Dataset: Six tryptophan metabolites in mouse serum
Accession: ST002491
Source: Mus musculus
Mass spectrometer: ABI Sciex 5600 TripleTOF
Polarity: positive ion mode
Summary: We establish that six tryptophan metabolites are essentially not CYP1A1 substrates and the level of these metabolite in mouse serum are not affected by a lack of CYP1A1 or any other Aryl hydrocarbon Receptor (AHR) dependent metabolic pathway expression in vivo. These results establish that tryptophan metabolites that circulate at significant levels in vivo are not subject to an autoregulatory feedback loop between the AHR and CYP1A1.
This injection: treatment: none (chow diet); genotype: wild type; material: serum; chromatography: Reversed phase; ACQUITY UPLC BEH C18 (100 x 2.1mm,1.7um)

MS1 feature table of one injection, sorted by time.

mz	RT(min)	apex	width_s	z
373.2177	11.18	2.2e2	16	-
325.2010	11.18	1.3e2	16	-
126.9607	11.18	1.3e2	13	-
243.1596	11.22	1.2e3	13	-
283.1517	11.22	6.9e2	16	-
923.6867	11.27	2.0e3	8	-
970.8073	11.27	2.8e2	18	-
366.1378	11.27	1.9e2	18	-
968.9294	11.27	1.7e2	18	-
355.1721	11.31	4.1e2	18	-
309.1681	11.35	1.1e3	16	1
978.0574	11.35	2.8e2	13	-
269.1739	11.35	1.4e2	36	-
311.1472	11.40	1.9e3	13	-
53.0138	11.48	1.1e2	44	-
391.2846	11.53	1.8e3	10	1
970.3716	11.53	3.1e2	23	-
497.3226	11.53	2.0e2	16	-
370.1068	11.57	4.5e2	8	-
409.1844	11.57	3.8e2	16	-
351.1776	11.57	3.7e2	10	-
118.0859	11.57	2.5e2	80	-
281.1725	11.57	2.3e2	10	-
667.4266	11.57	1.6e2	21	-
383.2048	11.61	1.1e3	18	-
343.2118	11.61	2.6e2	21	-
268.1882	11.66	8.5e2	10	-
211.1695	11.70	7.0e2	10	-
193.1589	11.70	4.2e2	10	-
273.2537	11.70	3.4e2	10	-
158.1539	11.74	5.7e2	16	-
443.1335	11.74	4.2e2	8	-
970.2395	11.74	1.7e2	18	-
334.2599	11.79	2.0e3	13	-
333.1656	11.79	7.1e2	13	-
185.1169	11.79	7.0e2	10	-
251.1262	11.79	6.2e2	13	-
968.8070	11.79	3.5e2	21	-
799.4979	11.79	3.4e2	13	-
253.1791	11.79	3.2e2	16	-
211.1321	11.79	3.2e2	18	-
275.1885	11.79	1.9e2	18	-
143.9580	11.79	1.2e2	21	-
255.1591	11.83	1.2e3	8	-
319.1609	11.83	7.8e2	13	-
433.2633	11.83	4.9e2	23	-
843.5304	11.83	4.7e2	13	-
307.2629	11.83	4.6e2	28	-
533.3301	11.83	4.3e2	18	-
413.2652	11.83	2.8e2	28	-
269.1368	11.83	2.8e2	31	-
96.9603	11.83	2.2e2	70	-
249.1467	11.83	1.9e2	28	-
208.9447	11.83	1.8e2	23	-
237.1487	11.87	1.2e3	10	-
277.1414	11.87	1.1e3	10	-
279.1579	11.87	6.7e2	16	-
474.8066	11.87	2.3e2	10	-
117.9343	11.87	1.6e2	34	-
55.0098	11.87	1.3e2	23	-
355.2091	11.92	3.3e2	18	-
477.2845	11.92	3.1e2	18	-
342.2648	11.96	1.0e3	10	-
267.1573	11.96	6.7e2	13	-
337.2006	11.96	4.6e2	8	-
307.1882	11.96	2.4e2	28	-
213.1475	11.96	2.0e2	13	-
227.1644	12.00	1.9e3	13	-
996.9540	12.00	2.5e2	16	1
518.8335	12.00	1.7e2	13	-
997.7212	12.00	1.6e2	13	-
997.4996	12.00	1.3e2	21	-
496.8188	12.00	1.1e2	13	-
261.1469	12.04	8.6e2	10	-
520.3399	12.04	8.2e2	16	-
221.1536	12.04	6.7e2	10	-
369.1893	12.04	3.9e2	26	-
709.4341	12.04	2.1e2	10	-
388.2265	12.04	2.0e2	10	-
997.0673	12.04	1.5e2	16	-
347.1816	12.04	1.1e2	13	-
521.3431	12.09	4.8e2	16	-
377.2307	12.09	3.8e2	21	-
386.2892	12.13	7.6e2	13	-
457.3327	12.17	6.9e2	13	-
463.3019	12.17	1.9e2	18	-
225.1479	12.17	1.5e2	23	-
61.0394	12.17	1.2e2	57	-
323.1836	12.22	2.1e3	10	1
526.2927	12.22	2.0e3	10	-
455.2259	12.22	8.4e2	16	-
283.1906	12.22	6.2e2	16	-
294.2047	12.22	5.8e2	8	-
498.2859	12.22	3.1e2	13	-
333.2060	12.22	3.0e2	26	-
251.1652	12.22	3.0e2	26	-
432.7524	12.22	2.2e2	21	-
423.1999	12.26	2.1e3	13	1
397.2200	12.26	1.6e3	10	-
401.2184	12.26	1.3e3	18	-
365.1940	12.26	8.9e2	16	-
291.1569	12.26	4.3e2	34	-
419.2479	12.26	2.4e2	16	-
375.1550	12.26	2.4e2	26	-
396.2422	12.26	2.2e2	26	-
539.2783	12.26	1.8e2	16	-
353.1577	12.30	9.2e2	67	-
213.1481	12.30	8.4e2	10	-
481.2401	12.30	3.7e2	26	-
813.5253	12.30	2.5e2	23	-
473.8007	12.30	1.6e2	16	-
478.1967	12.35	1.4e3	13	-
307.2637	12.35	9.3e2	41	-
528.3197	12.35	9.2e2	10	-
436.2540	12.35	6.6e2	13	-
462.2799	12.35	6.2e2	13	-
480.2817	12.35	5.5e2	39	-
504.3311	12.35	5.4e2	28	-
484.2941	12.35	5.3e2	10	-
393.2257	12.35	4.9e2	31	-
431.1993	12.35	4.3e2	16	-
440.2660	12.35	4.3e2	13	-
447.2917	12.35	4.0e2	18	-
140.0675	12.35	2.8e2	39	-
600.3298	12.35	2.4e2	18	-
186.2211	12.35	2.2e2	26	-
345.1432	12.39	6.1e2	26	-
506.3041	12.39	5.4e2	26	-
390.2619	12.39	4.7e2	21	-
139.1116	12.39	2.7e2	13	-
335.1488	12.39	2.1e2	16	-
225.1843	12.39	1.8e2	18	-
347.1803	12.43	1.6e3	18	-
237.1482	12.43	1.5e3	13	-
558.3175	12.43	1.4e3	10	1
518.3214	12.43	1.3e3	13	1
357.2791	12.43	1.1e3	13	-
491.3177	12.43	3.6e2	16	-
415.2325	12.48	2.0e3	10	-
271.1915	12.48	1.1e3	13	-
395.2380	12.48	7.9e2	13	-
482.2916	12.48	7.6e2	21	-
635.3963	12.48	5.9e2	13	-
503.3201	12.48	5.1e2	10	-
547.8577	12.48	5.0e2	18	2
469.2415	12.48	4.8e2	16	-
896.5352	12.48	4.7e2	13	-
579.3697	12.48	4.0e2	13	-
360.1833	12.48	3.8e2	10	-
108.0807	12.48	1.9e2	49	-
115.9633	12.48	1.6e2	21	-
603.2926	12.52	1.3e3	67	1
457.3288	12.52	1.2e3	16	-
213.1097	12.52	6.0e2	67	-
522.2830	12.52	4.7e2	39	-
335.1837	12.52	3.6e2	10	-
547.3480	12.52	3.3e2	13	-
349.1953	12.52	3.2e2	18	-
308.2676	12.52	3.0e2	21	-
335.1277	12.52	2.4e2	39	-
289.1419	12.52	2.2e2	18	-
464.2824	12.56	1.8e3	18	1
353.2294	12.56	1.3e3	16	-
643.2849	12.56	8.2e2	70	1
293.1726	12.56	5.6e2	41	-
323.1823	12.56	4.0e2	31	-
263.1636	12.56	4.0e2	39	-
349.2008	12.56	3.6e2	28	-
310.1339	12.56	3.4e2	26	-
366.1409	12.56	3.2e2	44	-
328.3221	12.56	2.7e2	31	-
233.1150	12.56	2.6e2	28	-
257.1748	12.61	1.8e3	10	-
621.3030	12.61	1.0e3	57	-
299.1853	12.61	9.9e2	18	-
447.3057	12.61	5.2e2	10	-
469.2878	12.61	4.6e2	13	-
305.1740	12.61	4.2e2	44	-
421.2583	12.61	3.4e2	36	-
511.2902	12.61	2.2e2	18	-
358.2960	12.65	1.2e3	10	-
579.3517	12.65	1.0e3	8	-
601.3630	12.65	9.5e2	10	-
557.3404	12.65	9.3e2	10	-
513.3136	12.65	7.4e2	8	-
535.3269	12.65	7.3e2	13	2
337.1985	12.65	6.6e2	26	-
928.4759	12.65	6.4e2	16	-
623.3823	12.65	6.1e2	21	-
667.9070	12.65	5.7e2	16	-
554.8631	12.65	5.3e2	8	-
576.8727	12.65	5.3e2	10	-
598.8909	12.65	4.7e2	16	-
239.1635	12.65	4.4e2	31	-
620.8993	12.65	4.1e2	13	-
513.3418	12.65	4.0e2	16	-
289.1767	12.65	3.8e2	21	-
489.3201	12.65	3.8e2	18	-
193.1574	12.65	3.6e2	18	-
477.2788	12.65	3.3e2	26	-
